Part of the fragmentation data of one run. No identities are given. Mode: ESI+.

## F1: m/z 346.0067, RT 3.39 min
  112.0982   100%
  302.0170   76%
  97.0710   30%
  258.0286   21%
  303.0245   21%
  111.0886   18%
  95.0517   10%
  113.0997   9%
  127.9709   7%
  98.0823   7%
  148.0025   6%
  300.0341   6%
  102.9625   6%
  171.9849   5%

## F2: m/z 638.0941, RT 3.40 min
  293.0969   100%
  294.0959   19%
  132.0612   18%
  295.0864   4%
  347.0241   4%

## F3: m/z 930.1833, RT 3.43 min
  639.0992   100%
  293.0858   89%
  638.1109   40%
  348.0702   32%
  347.0380   30%
  490.5067   23%
  641.0783   21%
  640.1171   19%
  138.0738   19%
  642.1596   18%
  349.0548   14%
  294.0798   13%
  293.3064   11%
  638.6592   11%

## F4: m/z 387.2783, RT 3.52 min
  387.2824   100%
  345.9988   14%
  350.0056   14%
  99.0786   14%
  109.0696   14%
  270.9867   13%
  187.2048   12%
  110.1030   11%
  258.0308   11%
  101.0421   10%
  303.3647   3%

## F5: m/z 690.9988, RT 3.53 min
  647.0116   100%
  603.0196   39%
  347.0137   38%
  648.0186   31%
  585.0062   24%
  304.9912   20%
  631.0009   20%
  94.0602   18%
  647.1774   17%
  507.0222   15%
  646.0366   15%
  260.0364   14%
  346.0168   14%
  112.0667   14%

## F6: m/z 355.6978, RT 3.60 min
  110.0717   100%
  293.0239   23%
  353.2217   16%
  337.0462   16%
  341.0646   15%
  169.0932   15%
  296.9920   15%
  98.0551   13%
  288.1961   13%
  297.2477   8%
  354.0059   8%
  164.0576   6%

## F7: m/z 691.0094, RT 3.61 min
  647.0038   100%
  347.0160   44%
  648.0071   42%
  258.0240   27%
  603.0549   24%
  645.0004   24%
  158.0106   22%
  315.0582   22%
  338.9836   22%
  112.1002   21%
  349.0638   21%
  301.9974   21%
  133.0608   19%
  345.9969   19%

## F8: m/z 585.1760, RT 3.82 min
  293.0961   100%
  132.0631   26%
  294.0867   17%
  102.0481   4%
  292.8200   4%
  160.0700   3%
  104.0621   3%

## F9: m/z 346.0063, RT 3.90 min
  302.0231   100%
  112.1002   73%
  97.0690   41%
  346.0036   32%
  113.1061   24%
  303.0192   23%
  258.0526   18%
  99.0856   18%
  95.0572   13%
  111.0965   10%
  113.9595   10%
  185.0349   9%
  98.0797   9%
  127.9834   8%

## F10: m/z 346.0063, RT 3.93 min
  302.0176   100%
  112.0995   49%
  303.0260   24%
  97.0685   21%
  258.0277   19%
  95.0508   11%
  96.0717   10%
  304.0247   8%
  101.9565   8%
  98.0826   7%
  99.0926   7%
  111.0980   6%
  88.9187   6%
  100.9700   6%

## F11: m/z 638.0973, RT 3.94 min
  293.0938   100%
  132.0667   17%
  294.1055   13%
  114.0662   3%

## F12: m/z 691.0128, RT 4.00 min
  647.0150   100%
  648.0259   100%
  346.9998   91%
  603.0066   82%
  585.0148   55%
  604.0037   50%
  644.9966   38%
  423.8340   38%
  649.0094   35%
  114.0482   35%
  621.8749   33%
  112.0856   31%
  303.0193   30%
  346.0089   29%

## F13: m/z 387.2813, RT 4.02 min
  387.2807   100%
  97.0612   26%
  271.1934   15%
  303.0156   10%
  110.0726   9%
  277.1384   9%
  105.0802   9%
  109.0628   8%
  334.7270   7%
  117.0628   7%
  278.8307   6%
  302.1234   6%
  315.9211   6%
  385.3004   4%

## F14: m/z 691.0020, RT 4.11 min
  647.0078   100%
  347.0126   46%
  648.0464   30%
  604.0403   22%
  551.8997   21%
  113.1028   20%
  649.0693   20%
  114.0895   19%
  368.9995   18%
  603.0359   17%
  293.0883   16%
  346.0660   16%
  370.1572   16%
  646.0173   16%

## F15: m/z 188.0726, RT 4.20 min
  115.0515   100%
  142.0631   51%
  117.0515   42%
  102.0611   35%
  130.1578   24%
  146.0588   22%
  186.2251   22%
  131.1595   20%
  90.0223   20%
  118.0546   19%
  91.0511   15%
  102.0004   12%
  143.0672   7%

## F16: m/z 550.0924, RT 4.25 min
  346.0063   100%
  347.0043   33%
  348.0096   32%
  118.0592   30%
  146.0528   21%
  144.0768   18%
  102.0356   15%
  405.1917   12%
  117.0595   12%
  346.4199   12%
  302.0130   11%
  349.1047   10%
  355.0799   10%
  457.9626   8%

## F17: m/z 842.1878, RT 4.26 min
  293.0930   100%
  641.1083   49%
  640.1078   37%
  653.9699   32%
  639.1051   32%
  315.1013   30%
  594.4384   25%
  687.0180   24%
  638.1023   23%
  294.1149   21%
  287.0000   19%
  160.0524   18%
  694.0278   17%
  763.0408   16%

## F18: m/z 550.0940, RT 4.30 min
  346.0017   100%
  302.0196   77%
  146.0577   49%
  347.0221   45%
  118.0685   44%
  349.0020   29%
  101.9557   25%
  446.0299   22%
  230.8888   21%
  408.7938   21%
  144.1271   19%
  375.0420   19%
  340.1809   19%
  112.0915   18%

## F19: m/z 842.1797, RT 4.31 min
  293.0947   100%
  639.1086   48%
  294.1147   18%
  348.0233   17%
  347.0113   16%
  640.1119   14%
  303.0158   14%
  580.9645   14%
  745.0507   14%
  295.1006   13%
  134.0687   12%
  721.0057   11%
  346.0183   11%
  770.0366   11%

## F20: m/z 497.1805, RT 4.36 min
  293.0935   100%
  102.0469   15%
  301.1674   8%
  132.0734   8%
  113.1001   7%
  294.1043   6%
  469.9741   5%
  375.9472   5%
  323.9797   5%
  133.0651   4%
  364.8096   4%
  476.9427   4%
  468.8498   4%
  345.9967   3%

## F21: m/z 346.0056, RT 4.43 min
  302.0195   100%
  111.0861   48%
  112.1009   48%
  97.0658   21%
  113.0989   18%
  131.9644   14%
  99.0889   14%
  303.0155   11%
  258.0287   11%
  257.0587   8%
  95.0556   8%
  259.0304   8%
  130.9653   8%
  203.0415   8%

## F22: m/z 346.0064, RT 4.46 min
  302.0182   100%
  112.0976   68%
  97.0707   46%
  303.0225   38%
  258.0326   37%
  259.0401   29%
  111.0955   18%
  113.1116   17%
  98.0764   15%
  116.9948   14%
  108.9708   9%
  113.0019   9%
  77.9624   9%
  100.0574   9%

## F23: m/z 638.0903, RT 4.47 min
  293.0959   100%
  294.1011   17%
  160.0600   10%
  347.0322   10%
  132.0726   6%
  346.0157   6%
  349.0230   5%
  485.8051   4%
  114.0428   3%
  302.9873   3%

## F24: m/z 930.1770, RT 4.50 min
  293.1107   100%
  639.0966   76%
  294.0937   55%
  295.7447   33%
  293.8629   32%
  641.0620   31%
  727.9955   28%
  690.3584   22%
  525.9711   19%
  692.9825   19%
  292.9643   15%
  294.6880   14%
  98.9410   12%
  315.0761   9%

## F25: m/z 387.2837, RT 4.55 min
  97.0608   100%
  109.0606   89%
  271.2072   44%
  272.2094   39%
  119.0829   36%
  135.0860   34%
  266.8455   25%
  347.0023   25%
  105.0567   22%
  328.2248   20%
  236.1351   19%
  384.9571   12%
  352.7224   11%
  355.8936   8%

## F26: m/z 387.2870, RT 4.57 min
  97.0590   100%
  123.0771   47%
  147.0614   37%
  109.0570   34%
  348.9933   33%
  357.4306   29%
  346.0184   25%
  271.1341   25%
  289.2061   24%
  101.0586   23%
  354.0396   23%
  324.9934   21%
  355.0382   21%
  190.1502   20%

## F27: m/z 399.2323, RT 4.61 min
  110.0804   100%
  337.9093   75%
  115.0783   66%
  379.9942   66%
  346.0503   59%
  99.0783   43%
  382.2089   43%
  381.7804   36%
  311.8781   29%
  315.3658   21%
  273.2813   20%
  338.3449   18%
  290.6994   12%
  358.9319   12%

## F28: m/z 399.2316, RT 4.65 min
  399.2373   100%
  354.9619   18%
  339.2072   16%
  277.3002   15%
  397.1707   14%
  285.9609   6%
  289.0717   5%

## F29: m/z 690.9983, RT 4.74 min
  647.0187   100%
  603.0281   94%
  648.0421   61%
  346.9923   43%
  495.0055   33%
  286.9516   30%
  116.0811   27%
  305.0191   27%
  632.0275   25%
  543.0320   23%
  587.0884   23%
  588.9985   23%
  132.0616   23%
  187.0543   23%

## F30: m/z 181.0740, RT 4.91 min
  124.0435   100%
  97.9590   80%
  96.0434   38%
  103.1469   31%
  45.3172   26%
  129.7734   14%
  114.3745   13%

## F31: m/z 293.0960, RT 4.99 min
  132.0621   100%
  160.0592   68%
  114.0505   62%
  293.0936   53%
  102.0517   21%
  115.0547   8%
  86.0521   6%
  101.0477   6%
  134.0409   5%
  263.1608   5%
  123.0388   4%
  161.0721   4%

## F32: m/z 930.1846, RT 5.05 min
  293.1032   100%
  640.1362   49%
  639.1000   46%
  347.0229   40%
  524.1818   31%
  638.0722   22%
  295.0766   21%
  512.6060   10%
  790.0158   8%
  154.9569   8%
  549.9376   5%

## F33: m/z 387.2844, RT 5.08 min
  109.0596   100%
  304.9678   46%
  336.2212   43%
  271.2090   43%
  280.0122   43%
  371.0365   35%
  106.0677   33%
  368.8170   32%
  101.0475   28%
  353.0439   28%
  337.0206   25%
  123.0767   24%
  354.0363   24%
  285.2336   22%

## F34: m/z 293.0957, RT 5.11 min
  132.0646   100%
  114.0526   64%
  293.0938   62%
  160.0571   62%
  102.0482   18%
  133.0843   15%
  101.0432   8%
  270.2361   7%
  115.0482   6%
  161.0612   5%
  118.0620   4%
  258.0683   4%
  149.0198   4%
  104.0648   4%

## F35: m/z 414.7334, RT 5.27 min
  101.0649   100%
  403.2012   82%
  380.4156   77%
  114.0530   63%
  386.1564   62%
  353.6768   57%
  356.2106   53%
  297.1336   49%
  115.0867   48%
  321.9882   47%
  340.2832   46%
  371.1447   45%
  370.1945   43%
  296.2115   41%

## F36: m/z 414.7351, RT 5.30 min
  98.0179   100%
  313.6663   80%
  314.1636   61%
  371.1950   60%
  318.0495   56%
  392.2114   50%
  143.0508   49%
  157.1066   48%
  403.2052   47%
  101.0748   43%
  130.0969   43%
  142.0645   41%
  340.1490   41%
  86.1215   39%

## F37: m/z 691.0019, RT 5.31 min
  647.0011   100%
  346.0044   89%
  113.1032   85%
  603.0182   62%
  585.0040   52%
  604.0551   47%
  649.0075   45%
  304.9918   40%
  455.0450   40%
  114.0717   37%
  648.0222   37%
  330.0179   36%
  518.9815   33%
  600.0214   33%

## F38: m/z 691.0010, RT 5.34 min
  647.0245   100%
  603.0495   62%
  347.0288   51%
  102.0453   50%
  548.9955   50%
  112.1144   41%
  346.0264   37%
  287.1264   36%
  311.0826   35%
  98.0591   34%
  649.0188   34%
  457.9189   34%
  293.0983   33%
  414.7732   33%

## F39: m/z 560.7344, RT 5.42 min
  110.0690   100%
  315.1300   58%
  558.7769   43%
  557.9559   43%
  331.9451   41%
  345.1565   41%
  346.0063   39%
  536.1745   39%
  443.9729   38%
  151.0924   37%
  91.0477   35%
  129.0894   34%
  259.1103   33%
  449.1543   33%

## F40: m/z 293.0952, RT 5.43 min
  132.0623   100%
  160.0597   75%
  293.0923   56%
  114.0504   52%
  133.0698   16%
  101.0408   15%
  102.0576   14%
  86.0575   11%
  115.0513   9%
  133.9700   7%
  275.0963   7%
  161.0663   6%
  115.9578   6%
  122.0632   6%

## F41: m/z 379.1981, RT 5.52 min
  116.0685   100%
  120.0767   78%
  110.0615   36%
  377.1973   27%
  370.6919   27%
  370.2203   17%
  357.7202   17%
  330.6574   16%
  321.6808   16%
  371.2427   15%
  285.1184   14%
  118.0585   13%
  268.1707   13%
  364.2261   13%

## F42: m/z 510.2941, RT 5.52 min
  110.0653   100%
  103.0430   39%
  393.2616   39%
  93.0427   37%
  284.1941   32%
  269.0443   31%
  421.2346   30%
  492.2872   30%
  368.8812   29%
  490.4028   26%
  131.0831   24%
  148.9134   24%
  120.0722   24%
  265.1116   23%

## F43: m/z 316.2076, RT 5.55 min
  102.0885   100%
  123.1114   15%
  115.0372   3%

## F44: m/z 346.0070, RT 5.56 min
  112.0963   100%
  302.0220   64%
  258.0250   26%
  97.0718   20%
  111.0931   19%
  303.0199   17%
  99.0883   14%
  98.0878   10%
  113.0942   10%
  259.0280   8%
  187.0013   7%
  133.9893   7%
  95.0490   6%
  170.0760   6%

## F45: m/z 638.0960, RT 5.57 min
  293.0946   100%
  294.1000   16%
  132.0690   10%
  346.0211   7%
  348.0252   5%
  347.0147   5%
  305.0243   3%

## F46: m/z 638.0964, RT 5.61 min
  293.0973   100%
  294.0972   20%
  347.0060   11%
  132.0654   7%
  348.0225   5%
  346.0165   4%
  344.0071   3%
  348.9901   3%
  114.0478   3%
  349.0745   3%
  403.1882   3%

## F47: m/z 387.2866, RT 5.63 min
  97.0585   100%
  109.0706   47%
  221.1033   26%
  289.2154   25%
  271.1818   24%
  117.0605   24%
  111.0414   21%
  329.6654   20%
  302.0234   19%
  101.0752   18%
  361.2449   17%
  356.0386   17%
  253.1909   15%
  311.0364   14%

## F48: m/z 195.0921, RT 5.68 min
  138.0616   100%
  139.0493   23%
  109.0329   21%
  137.9850   5%

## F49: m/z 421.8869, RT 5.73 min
  349.1881   100%
  104.0515   73%
  418.2179   52%
  297.2141   34%
  300.1794   34%
  287.1529   32%
  198.0782   30%
  334.1795   30%
  110.0613   29%
  328.1664   28%
  112.0807   28%
  301.1307   27%
  358.2087   27%
  120.0759   26%

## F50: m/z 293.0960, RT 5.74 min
  132.0677   100%
  114.0533   52%
  160.0650   47%
  101.0394   14%
  133.0653   11%
  161.0623   9%
  102.0532   8%
  115.9537   8%
  96.0443   7%
  115.0560   7%
  104.0556   7%
  281.9254   6%
  134.0415   5%
  103.0623   4%

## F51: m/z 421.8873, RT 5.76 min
  120.0761   100%
  349.1783   89%
  104.0509   45%
  358.2001   42%
  112.1002   30%
  129.0893   24%
  367.1617   22%
  418.2162   20%
  400.1955   19%
  134.0688   18%
  110.0681   17%
  111.0844   16%
  103.0601   16%
  344.7158   15%

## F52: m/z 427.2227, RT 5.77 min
  112.0809   100%
  101.0646   69%
  332.1601   65%
  347.6743   65%
  285.2002   57%
  360.1526   55%
  120.0349   53%
  349.1959   50%
  129.0947   45%
  115.0831   43%
  365.0029   43%
  331.0397   40%
  324.0061   39%
  167.0779   38%

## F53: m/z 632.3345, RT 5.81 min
  632.3252   100%
  293.0942   37%
  345.9939   27%
  596.1541   27%
  120.0726   26%
  330.1087   26%
  394.0397   26%
  277.0961   25%
  355.1678   25%
  110.1138   24%
  294.1090   23%
  529.3069   23%
  130.0519   22%
  132.0628   22%

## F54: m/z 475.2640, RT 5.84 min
  357.7208   100%
  110.0709   47%
  157.1621   28%
  413.8843   27%
  283.1616   26%
  300.1628   24%
  298.1328   23%
  342.1526   23%
  331.0620   21%
  302.0972   21%
  372.9771   20%
  382.1399   20%
  358.7368   20%
  448.2704   18%

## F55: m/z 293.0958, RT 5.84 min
  132.0641   100%
  293.0915   69%
  160.0564   58%
  114.0553   31%
  102.0476   22%
  133.0574   13%
  115.9539   11%
  101.0449   6%
  86.0530   6%
  116.0971   6%
  115.0436   5%
  113.9585   5%
  105.0715   5%
  161.0637   4%

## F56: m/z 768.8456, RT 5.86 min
  768.8351   100%
  445.2422   55%
  460.1593   28%
  760.3253   27%
  759.8532   21%
  344.1613   19%
  437.7383   17%
  574.3208   16%
  675.7816   16%
  558.9189   15%
  571.2440   15%
  619.2859   14%
  584.2365   13%
  390.2328   12%

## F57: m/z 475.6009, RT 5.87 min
  358.2245   100%
  357.7276   86%
  102.0512   57%
  459.3256   55%
  458.1902   37%
  288.1587   33%
  368.1890   31%
  81.0231   28%
  400.1078   28%
  365.2711   27%
  93.0428   26%
  280.1647   25%
  442.2560   23%
  113.0690   22%

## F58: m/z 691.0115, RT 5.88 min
  647.0090   100%
  603.0330   46%
  574.0310   37%
  477.7387   33%
  300.1424   32%
  604.0240   28%
  273.1255   26%
  301.1951   25%
  269.1161   25%
  312.1298   25%
  584.9999   24%
  297.1823   23%
  643.7877   22%
  495.8597   21%

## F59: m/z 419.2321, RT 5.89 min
  358.2082   100%
  384.1705   91%
  287.1457   90%
  322.1720   74%
  277.1263   71%
  369.1710   71%
  383.1900   70%
  353.1696   65%
  110.0629   59%
  314.1535   57%
  325.1480   57%
  357.2886   57%
  129.1029   55%
  263.1437   52%

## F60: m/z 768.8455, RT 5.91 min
  768.8488   100%
  645.3226   41%
  445.2543   27%
  446.2402   26%
  460.1713   24%
  646.3312   23%
  574.2806   18%
  324.0879   15%
  675.8044   14%
  320.1268   14%
  342.1620   13%
  760.8526   13%
  302.0980   13%
  758.4098   12%

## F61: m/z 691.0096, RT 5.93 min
  647.0363   100%
  347.0120   81%
  373.1777   65%
  603.0339   57%
  648.0296   48%
  346.0132   43%
  618.3463   38%
  618.8713   32%
  298.1181   31%
  573.0005   30%
  604.0508   30%
  602.0350   28%
  666.2368   28%
  93.0402   28%

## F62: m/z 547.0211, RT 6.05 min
  419.2328   100%
  110.0674   94%
  346.0069   36%
  499.7427   31%
  464.2094   30%
  394.2437   27%
  120.0826   25%
  412.2587   23%
  262.1446   20%
  453.2309   20%
  360.1875   17%
  117.0982   17%
  330.1959   17%
  95.0477   16%

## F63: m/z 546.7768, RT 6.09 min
  110.0680   100%
  299.1670   54%
  394.2402   52%
  412.2517   49%
  419.2344   41%
  499.7436   29%
  464.2271   23%
  465.1986   23%
  312.1564   21%
  367.2278   20%
  127.0755   20%
  379.6597   20%
  493.2924   17%
  136.1004   16%

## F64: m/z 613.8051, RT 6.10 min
  110.0676   100%
  416.2256   86%
  120.0773   78%
  329.1849   41%
  111.0695   37%
  531.2699   33%
  112.0804   32%
  314.1485   32%
  554.7790   29%
  327.2343   28%
  295.1231   27%
  553.2562   25%
  603.7862   24%
  293.0952   23%

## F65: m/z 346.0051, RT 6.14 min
  302.0212   100%
  112.0959   98%
  97.0705   62%
  111.0876   35%
  258.0446   28%
  99.0838   22%
  98.0766   20%
  113.9586   16%
  344.1914   16%
  302.9979   14%
  316.0296   14%
  132.0825   14%
  304.0150   13%
  300.0305   13%

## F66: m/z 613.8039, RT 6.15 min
  110.0704   100%
  416.2209   85%
  531.2374   46%
  329.1862   45%
  267.0950   25%
  111.0645   25%
  553.2406   23%
  120.0741   22%
  474.2382   19%
  518.2110   19%
  295.1198   18%
  533.2401   18%
  303.1000   16%
  320.1982   16%

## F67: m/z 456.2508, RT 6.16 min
  110.0667   100%
  421.2672   31%
  432.1884   29%
  120.0745   27%
  285.1351   24%
  316.0315   23%
  364.6958   20%
  408.2374   19%
  322.1883   19%
  426.2076   19%
  446.9990   19%
  115.0914   18%
  117.0583   18%
  414.2335   18%

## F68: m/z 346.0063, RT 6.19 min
  302.0192   100%
  112.0968   90%
  111.0888   50%
  258.0327   37%
  97.0713   34%
  259.0276   28%
  346.0034   19%
  303.0360   19%
  115.9832   13%
  301.0174   13%
  164.9600   12%
  251.0618   12%
  97.9610   10%
  326.2545   10%

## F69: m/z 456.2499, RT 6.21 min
  110.0758   100%
  299.1601   36%
  120.0720   26%
  93.0405   25%
  133.0842   25%
  314.2279   25%
  421.2460   25%
  365.2751   25%
  252.1644   24%
  444.7230   23%
  280.1599   23%
  437.1457   23%
  99.0465   21%
  427.2562   20%

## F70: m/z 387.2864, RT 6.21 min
  97.0624   100%
  109.0602   64%
  260.1462   36%
  345.9647   36%
  137.0723   34%
  351.2635   29%
  131.1222   28%
  340.0518   28%
  295.1303   23%
  293.0284   22%
  118.0608   20%
  341.9676   18%
  331.0545   17%
  323.9948   16%

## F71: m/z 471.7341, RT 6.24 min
  110.0709   100%
  324.1374   17%
  306.1208   14%
  93.0407   13%
  328.1515   13%
  453.1810   9%
  383.1895   8%
  159.0874   6%
  132.0975   6%
  383.6718   6%
  412.1318   6%
  382.2139   5%
  438.1880   5%
  261.1291   5%

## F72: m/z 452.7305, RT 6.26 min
  263.1336   100%
  120.0836   38%
  298.6739   34%
  350.1710   28%
  347.2103   25%
  408.2319   25%
  373.9773   24%
  103.0515   24%
  129.0988   23%
  110.0714   22%
  443.7422   22%
  363.1952   22%
  105.0550   21%
  354.8506   21%

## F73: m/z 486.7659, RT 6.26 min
  110.0672   100%
  375.2121   22%
  91.0521   22%
  95.0542   22%
  93.0448   18%
  414.3113   17%
  131.0817   16%
  473.3309   14%
  107.0986   14%
  313.1815   13%
  451.2373   13%
  341.1811   13%
  101.0652   12%
  384.6920   12%

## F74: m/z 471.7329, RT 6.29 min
  110.0691   100%
  324.1402   25%
  453.1877   21%
  457.1707   14%
  296.1422   10%
  316.1094   8%
  328.1548   8%
  288.1084   8%
  306.1241   8%
  439.1716   7%
  435.1785   7%
  132.0948   6%
  111.0677   6%
  352.1641   6%

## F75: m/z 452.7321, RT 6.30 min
  263.1352   100%
  264.1283   38%
  408.2318   32%
  120.0823   31%
  350.1825   23%
  443.7289   22%
  321.6865   21%
  131.0506   19%
  195.1238   17%
  309.1590   17%
  396.2508   17%
  293.0079   16%
  347.7244   16%
  409.2310   16%

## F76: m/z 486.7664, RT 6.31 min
  110.0678   100%
  136.0722   19%
  131.0765   18%
  375.2148   18%
  320.1627   16%
  338.1689   15%
  468.2482   11%
  95.0571   11%
  126.1049   10%
  341.1842   10%
  111.0718   9%
  113.0694   9%
  339.2137   9%
  409.2186   9%

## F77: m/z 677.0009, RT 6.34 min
  110.0677   100%
  412.2531   86%
  384.2561   57%
  577.2730   35%
  367.2250   31%
  299.1805   28%
  293.0881   28%
  281.1607   20%
  282.1559   20%
  671.6653   18%
  350.1470   17%
  621.2864   15%
  563.2599   14%
  300.1753   13%

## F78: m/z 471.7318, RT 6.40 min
  110.0712   100%
  324.1310   49%
  93.0403   48%
  306.1333   43%
  132.1063   39%
  296.1350   39%
  102.0524   34%
  338.1820   29%
  341.1650   28%
  324.2361   25%
  337.0479   23%
  324.9182   23%
  325.1376   22%
  342.0146   22%

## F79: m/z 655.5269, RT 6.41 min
  110.0636   100%
  577.7772   99%
  315.0872   71%
  263.1355   60%
  527.7338   57%
  310.1397   50%
  488.2426   48%
  401.1788   46%
  495.3209   43%
  120.0763   42%
  393.1843   41%
  421.6894   40%
  464.2031   40%
  280.1384   39%

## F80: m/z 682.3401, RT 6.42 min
  555.3155   100%
  110.0681   97%
  578.2683   75%
  577.7916   64%
  579.2823   56%
  381.2079   53%
  302.1214   51%
  587.2950   47%
  604.3991   45%
  352.1265   44%
  263.1367   41%
  442.7151   40%
  337.0666   39%
  445.7324   39%

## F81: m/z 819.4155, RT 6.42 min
  110.0726   100%
  758.4259   53%
  736.9815   51%
  781.9850   45%
  331.3447   38%
  349.1283   38%
  699.3801   38%
  718.9581   37%
  102.0412   36%
  111.0704   36%
  617.0764   36%
  628.3430   35%
  688.9266   35%
  690.9803   35%

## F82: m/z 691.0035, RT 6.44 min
  647.0153   100%
  603.0290   53%
  346.0001   43%
  347.0167   31%
  302.0186   30%
  339.1240   26%
  466.5169   25%
  604.0247   25%
  495.8795   25%
  674.3383   24%
  303.0171   23%
  505.7397   23%
  355.2397   22%
  530.1917   22%

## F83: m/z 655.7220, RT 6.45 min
  293.0929   100%
  110.0723   86%
  577.7513   85%
  464.2136   65%
  155.0705   59%
  324.1646   56%
  136.0718   53%
  539.9248   51%
  105.0548   48%
  312.1380   48%
  330.1224   40%
  283.1019   37%
  466.2359   35%
  400.1962   35%

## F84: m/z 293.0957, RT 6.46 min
  293.0916   100%
  132.0636   96%
  160.0602   95%
  114.0530   73%
  102.0479   35%
  101.0402   12%
  122.1002   10%
  105.0597   9%
  161.0687   8%
  232.9712   6%
  103.1016   5%
  132.9273   3%
  148.9576   3%
  212.2699   3%

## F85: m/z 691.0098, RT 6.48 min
  110.0665   100%
  647.0051   95%
  580.2750   63%
  492.2621   41%
  679.3488   39%
  603.0328   36%
  614.8113   31%
  341.1045   31%
  458.7467   30%
  127.0485   28%
  541.7802   28%
  449.2196   28%
  322.1690   26%
  335.1805   23%

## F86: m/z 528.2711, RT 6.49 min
  351.0139   100%
  110.0708   70%
  271.0577   44%
  132.0958   20%
  352.0143   19%
  368.2426   16%
  313.1635   14%
  441.2164   13%
  518.7660   12%
  450.7475   12%
  313.6939   11%
  320.1432   11%
  373.0328   11%
  302.1763   11%

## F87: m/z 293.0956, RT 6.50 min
  132.0623   100%
  160.0576   86%
  293.0918   72%
  114.0535   70%
  102.0512   16%
  133.9718   8%
  101.9349   5%
  58.0284   5%
  131.9380   4%

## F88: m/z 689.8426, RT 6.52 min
  110.0688   100%
  580.2678   59%
  129.1012   51%
  500.7868   32%
  647.0140   32%
  120.0801   29%
  127.0430   26%
  385.1329   24%
  322.1772   22%
  679.3358   21%
  581.2664   19%
  614.8223   17%
  111.0680   17%
  506.2482   16%

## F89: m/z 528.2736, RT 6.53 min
  110.0707   100%
  271.0596   52%
  351.0064   49%
  115.0395   12%
  526.1575   11%
  133.1067   10%
  324.1317   10%
  437.2313   10%
  405.6886   9%
  153.0757   9%
  326.9099   9%
  450.7390   9%
  272.1076   9%
  388.6725   9%

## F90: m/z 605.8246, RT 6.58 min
  533.8038   100%
  110.0639   67%
  313.1489   42%
  402.1987   40%
  315.0740   36%
  130.0539   33%
  247.1195   31%
  346.0056   30%
  451.2528   29%
  263.0721   28%
  99.0478   26%
  426.2367   26%
  369.1734   25%
  525.2615   21%

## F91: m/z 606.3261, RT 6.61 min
  534.2853   100%
  315.0809   98%
  110.0660   83%
  533.7850   48%
  345.9981   47%
  427.2301   45%
  534.8041   39%
  347.0000   37%
  102.0530   36%
  527.7985   36%
  404.2163   35%
  328.1303   32%
  402.2097   30%
  263.0815   30%

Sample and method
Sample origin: Homo sapiens
Mass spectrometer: micrOTOF-Q II
Study: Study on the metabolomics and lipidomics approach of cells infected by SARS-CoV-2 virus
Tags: mass spectrometry, metabolomics, lipidomics, SARS-CoV-2
Accession: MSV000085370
